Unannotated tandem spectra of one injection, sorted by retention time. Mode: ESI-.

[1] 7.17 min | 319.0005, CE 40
298.9926:61 290.9867:40 278.9835:100 260.8358:12 258.9981:19 250.9930:16 238.9917:18 232.9833:22 230.9851:14 228.9891:13 218.2714:94 214.9937:17 204.9887:22 202.9901:19 136.8933:24 122.0232:12 116.9941:15 114.9889:33 112.9845:66 92.9948:15 90.0190:10

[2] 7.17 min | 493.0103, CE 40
472.9986:55 452.9849:55 432.9895:29 412.9878:42 395.9884:18 392.9784:41 364.9865:20 344.9404:100 314.9857:21 295.2625:25 295.2290:83 282.9996:20 270.9219:32 267.2322:42 227.2014:40 221.1865:64 152.9951:26 95.9566:16 78.9578:40 69.9329:21 61.9247:20

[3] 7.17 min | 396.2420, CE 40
376.9870:14 356.9814:14 336.2216:100 328.9846:9 315.9883:10 290.9868:19 288.9882:10 260.9151:9 228.2040:18 227.1999:7 218.8687:15 218.8419:48 192.9280:30 191.9453:7 182.0485:50 146.9225:24 131.8875:6 115.9197:10 94.9796:20 90.9320:28 79.9561:29 68.0335:8 61.9872:10

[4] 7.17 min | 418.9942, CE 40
418.9946:75 398.9859:60 378.9799:76 358.9938:43 338.9862:38 318.9849:18 314.9877:24 298.9898:14 288.9886:15 264.9893:16 240.9890:14 240.0292:13 234.9992:15 218.8619:100 173.0294:13 166.8661:12 94.0282:13 78.9581:15

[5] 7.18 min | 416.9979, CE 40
396.9892:68 376.9815:86 356.9890:22 336.9892:22 328.9836:16 326.9850:24 290.9873:42 252.9887:19 248.9957:25 240.9881:18 228.9894:29 219.0617:100 112.9845:14 84.9062:14 81.9186:12

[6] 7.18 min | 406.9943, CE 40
406.9951:100 386.9957:52 366.9790:61 346.9918:56 340.9815:17 339.1611:17 326.9882:48 318.9823:27 290.9872:30 280.9852:14 220.7517:65 174.8785:18 165.1940:12 152.9949:79 134.9746:12 128.9990:12 124.8515:14 96.9592:17 78.9578:33

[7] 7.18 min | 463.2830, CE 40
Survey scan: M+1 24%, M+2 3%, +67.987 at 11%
463.2833:37 295.2644:100 167.0106:10 110.9842:8 78.9579:10

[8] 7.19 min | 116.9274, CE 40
116.9277:100 100.9247:2 99.9246:18

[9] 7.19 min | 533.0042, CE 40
533.0032:62 512.9966:22 492.9840:20 478.2789:20 472.9897:34 465.2822:23 464.2835:94 452.9860:30 432.9883:22 364.9849:24 340.9846:24 296.2669:97 295.2635:35 290.9852:19 267.2318:24 217.9497:100 217.9227:92 192.9279:22 146.9230:21 110.9840:26 92.9945:26 90.9321:30 78.9575:38

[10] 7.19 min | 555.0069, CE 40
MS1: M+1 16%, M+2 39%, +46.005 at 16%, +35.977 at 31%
555.0136:100 519.1843:33 514.9977:63 459.4427:35 414.9918:47 390.9769:51 340.9837:46 309.1507:37 305.7162:33 267.2322:36 169.0490:26 152.9948:32 119.9301:35 78.9581:43

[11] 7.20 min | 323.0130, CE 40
312.0684:9 302.9808:45 282.9791:20 276.3120:8 262.9933:17 256.9849:8 254.9860:13 254.8282:8 235.2496:7 234.9992:8 219.0049:9 217.7454:100 216.9886:23 214.9931:8 198.9983:12 178.9914:19

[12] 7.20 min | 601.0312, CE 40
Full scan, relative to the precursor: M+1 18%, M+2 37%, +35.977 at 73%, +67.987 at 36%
561.0064:93 540.9847:81 416.9978:86 415.8776:83 406.9846:83 376.9835:87 329.2429:71 328.9036:79 326.9898:100 305.9422:69 119.9153:64 115.9193:78

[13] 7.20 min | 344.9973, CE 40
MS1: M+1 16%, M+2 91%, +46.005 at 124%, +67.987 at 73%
324.9903:68 305.0047:47 284.9970:50 278.9854:52 276.9906:72 264.9900:100 256.9827:49 199.2292:30 105.8902:28 87.1221:34

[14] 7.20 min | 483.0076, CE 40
462.9869:44 442.9865:63 402.9831:71 358.9904:28 326.9865:33 315.2558:70 285.2411:38 274.1701:29 238.9892:26 224.8458:46 194.9256:27 169.1415:26 78.9579:100 68.9948:28

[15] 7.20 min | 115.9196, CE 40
115.9197:100 99.9246:38

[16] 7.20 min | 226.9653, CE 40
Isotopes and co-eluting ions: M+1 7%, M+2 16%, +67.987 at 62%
218.0340:47 206.9865:12 178.9917:9 162.9977:16 158.9775:100 142.9913:12 142.8705:4 130.9826:84 114.9882:21 102.9875:16 92.9942:7 86.9921:9 70.9974:5

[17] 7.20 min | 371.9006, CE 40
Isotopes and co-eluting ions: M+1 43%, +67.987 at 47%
352.9802:42 317.3551:39 283.2909:41 255.9980:37 235.9263:100 163.8464:37 143.0703:41 133.1614:36 115.9426:33 55.0180:41

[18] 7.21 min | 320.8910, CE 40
300.9907:21 280.9838:12 260.9967:10 254.9865:12 252.9893:25 240.9886:11 221.0035:6 206.8981:12 184.9166:9 182.9901:6 174.9556:9 156.9071:7 138.8901:13 131.9641:8 119.0107:6 116.9274:100 69.0024:6

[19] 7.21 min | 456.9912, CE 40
456.9844:85 436.9886:69 416.9830:62 396.9930:47 376.9852:30 330.9812:14 326.9880:16 288.9910:18 264.9885:17 258.9039:17 252.9917:14 219.0869:100 219.0612:32 211.8841:14 96.0144:12

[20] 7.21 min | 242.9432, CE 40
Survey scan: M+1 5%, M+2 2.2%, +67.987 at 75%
219.0016:6 174.9552:100 146.9601:73 118.9650:17

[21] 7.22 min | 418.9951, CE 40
398.9904:80 378.9796:91 358.9954:52 352.2270:33 350.9847:23 338.9881:38 266.9868:20 219.7492:100 218.9862:43 195.8999:15 168.9882:30 78.9578:78 60.9161:20

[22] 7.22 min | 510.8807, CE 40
450.9875:12 442.1981:23 372.1937:12 344.9397:11 284.9734:13 238.9321:28 218.0786:71 218.0515:37 152.9954:19 129.0094:9 119.9686:10 112.9846:15 102.9554:52 80.9357:9 78.9578:100 68.9947:10 59.0339:8

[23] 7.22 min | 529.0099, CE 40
529.0036:97 508.9920:37 488.9909:38 468.9882:43 448.9943:34 428.9937:34 364.9850:32 342.9818:37 314.9883:36 224.8438:35 224.8221:50 218.1287:30 218.0892:57 218.0468:100 84.0313:25 82.0813:25 71.0069:30

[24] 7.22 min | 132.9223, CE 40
132.9222:12 117.9173:6 116.9195:8 115.9196:100 100.9325:6

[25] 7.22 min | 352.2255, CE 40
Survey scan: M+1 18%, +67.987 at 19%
352.2259:39 78.9579:100

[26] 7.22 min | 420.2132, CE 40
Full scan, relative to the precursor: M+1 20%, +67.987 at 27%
420.2110:11 352.2261:44 253.2170:13 152.9950:6 148.9558:5 78.9578:100

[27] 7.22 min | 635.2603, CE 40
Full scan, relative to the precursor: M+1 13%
635.2638:38 631.4606:5 499.2964:7 407.2202:17 253.2179:10 171.0053:36 158.9770:7 152.9948:59 130.9817:5 126.9725:5 107.9822:5 96.9685:8 78.9577:100

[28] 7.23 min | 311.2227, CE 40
311.2220:9 290.9839:5 242.9429:8 174.9552:100 146.9601:56 118.9652:7

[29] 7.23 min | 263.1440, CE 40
263.1425:100 245.1345:7 242.9839:44 222.9992:24 222.9786:9 220.9654:10 214.9927:9 202.9925:20 194.9869:18 186.9974:7 166.9919:7 159.0806:12 157.0652:28 148.9179:10 129.0702:9 128.9949:8 115.9196:8 99.9247:13 96.9591:7 92.9278:24 79.9562:8 78.9580:18

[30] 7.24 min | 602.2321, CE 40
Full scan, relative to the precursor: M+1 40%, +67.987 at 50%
534.2465:13 466.2569:83 269.2123:80 260.0320:8 217.7592:100 112.9848:14 78.9578:18 62.8935:8

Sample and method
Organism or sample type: Edwardsiella tarda
Acquired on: Agilent 6470A
This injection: treatment: exogenous L-arginine; strain: ATCC 15947; medium: M9 minimal medium; time: 5 h; material: Bacterial cells; sample source: Wild-type
Data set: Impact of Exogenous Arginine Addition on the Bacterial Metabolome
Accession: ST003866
